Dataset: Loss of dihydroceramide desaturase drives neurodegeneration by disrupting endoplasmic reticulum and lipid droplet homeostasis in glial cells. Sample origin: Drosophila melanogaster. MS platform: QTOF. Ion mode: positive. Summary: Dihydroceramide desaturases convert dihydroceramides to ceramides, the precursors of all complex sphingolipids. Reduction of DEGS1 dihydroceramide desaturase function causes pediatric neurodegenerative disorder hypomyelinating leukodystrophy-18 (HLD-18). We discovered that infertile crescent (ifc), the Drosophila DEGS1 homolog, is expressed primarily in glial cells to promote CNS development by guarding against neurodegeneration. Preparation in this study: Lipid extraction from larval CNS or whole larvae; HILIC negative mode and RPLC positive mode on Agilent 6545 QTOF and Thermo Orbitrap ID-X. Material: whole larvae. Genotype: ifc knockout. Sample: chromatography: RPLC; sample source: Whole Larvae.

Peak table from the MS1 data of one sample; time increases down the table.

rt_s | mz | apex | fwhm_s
35 | 930.773 | 8.9e3 | 1
35 | 932.787 | 8.2e3 | 1
35 | 904.759 | 8.2e3 | 1
35 | 935.731 | 7.1e3 | 2
35 | 340.394 | 7.0e3 | 1
35 | 937.743 | 6.7e3 | 1
35 | 909.715 | 6.7e3 | 1
35 | 946.771 | 6.2e3 | 6
35 | 906.771 | 5.8e3 | 1
35 | 958.733 | 5.5e3 | 1
35 | 951.720 | 5.3e3 | 1
35 | 911.730 | 5.3e3 | 2
35 | 960.751 | 4.7e3 | 1
35 | 944.754 | 4.7e3 | 1
35 | 949.708 | 4.3e3 | 1
35 | 963.688 | 4.2e3 | 1
35 | 965.701 | 4.1e3 | 1
35 | 933.717 | 4.0e3 | 1
35 | 925.705 | 3.9e3 | 1
35 | 948.784 | 3.7e3 | 1
35 | 928.752 | 3.7e3 | 2
35 | 932.716 | 3.7e3 | 1
35 | 920.752 | 3.7e3 | 1
35 | 967.719 | 3.6e3 | 1
35 | 988.849 | 3.5e3 | 2
35 | 916.788 | 3.3e3 | 2
35 | 923.693 | 3.2e3 | 1
35 | 890.769 | 3.2e3 | 1
35 | 918.736 | 3.2e3 | 1
35 | 923.760 | 3.1e3 | 1
35 | 918.807 | 3.0e3 | 1
35 | 919.739 | 3.0e3 | 1
35 | 902.740 | 3.0e3 | 1
35 | 895.734 | 3.0e3 | 2
35 | 1014.863 | 2.8e3 | 2
35 | 939.687 | 2.8e3 | 1
35 | 942.736 | 2.7e3 | 1
35 | 897.748 | 2.7e3 | 2
35 | 927.723 | 2.6e3 | 2
35 | 902.809 | 2.6e3 | 8
35 | 878.736 | 2.6e3 | 2
35 | 907.702 | 2.5e3 | 1
35 | 976.742 | 2.3e3 | 1
35 | 937.675 | 2.3e3 | 2
35 | 955.752 | 2.3e3 | 1
35 | 926.721 | 2.2e3 | 2
35 | 883.699 | 2.2e3 | 1
35 | 1000.860 | 2.2e3 | 1
35 | 981.690 | 2.1e3 | 2
35 | 947.695 | 2.1e3 | 2
35 | 808.661 | 2.1e3 | 1
35 | 893.719 | 2.0e3 | 1
35 | 1030.851 | 1.9e3 | 1
35 | 915.764 | 1.9e3 | 2
35 | 1044.841 | 1.9e3 | 2
35 | 766.655 | 1.9e3 | 1
35 | 792.662 | 1.8e3 | 2
35 | 885.711 | 1.8e3 | 2
35 | 959.798 | 1.8e3 | 2
35 | 881.756 | 1.7e3 | 2
35 | 801.590 | 1.7e3 | 1
35 | 811.602 | 1.7e3 | 1
35 | 888.750 | 1.7e3 | 1
35 | 284.331 | 1.6e3 | 2
35 | 1042.826 | 1.6e3 | 1
35 | 970.738 | 1.6e3 | 1
35 | 790.651 | 1.6e3 | 1
35 | 983.711 | 1.5e3 | 1
35 | 962.829 | 1.4e3 | 1
36 | 229.097 | 4.2e3 | 6
36 | 242.118 | 3.3e3 | 5
36 | 242.917 | 3.1e3 | 8
36 | 175.119 | 1.6e3 | 2
36 | 93.037 | 1.4e3 | 7
36 | 418.880 | 4.1e3 | 30
36 | 156.077 | 2.7e3 | 4
36 | 440.862 | 2.6e3 | 26
36 | 332.331 | 1.5e3 | 15
37 | 228.089 | 3.2e3 | 12
37 | 60.081 | 7.2e3 | 29
37 | 114.091 | 1.8e3 | 25
37 | 138.091 | 1.7e3 | 26
38 | 225.209 | 2.3e3 | 24
38 | 108.045 | 2.2e3 | 8
39 | 239.225 | 6.5e3 | 24
39 | 453.228 | 3.3e3 | 22
39 | 139.123 | 1.9e3 | 24
39 | 792.788 | 2.3e3 | 26
39 | 110.070 | 2.0e3 | 7
39 | 1144.716 | 1.8e3 | 25
40 | 131.962 | 1.7e3 | 23
41 | 85.076 | 2.6e3 | 24
41 | 572.862 | 7.0e3 | 31
41 | 220.935 | 6.0e3 | 33
41 | 125.107 | 2.2e3 | 27
42 | 594.843 | 4.2e3 | 32
42 | 97.076 | 2.7e3 | 27
42 | 136.112 | 1.5e3 | 24
42 | 356.245 | 1.4e3 | 22
43 | 504.353 | 1.8e3 | 24
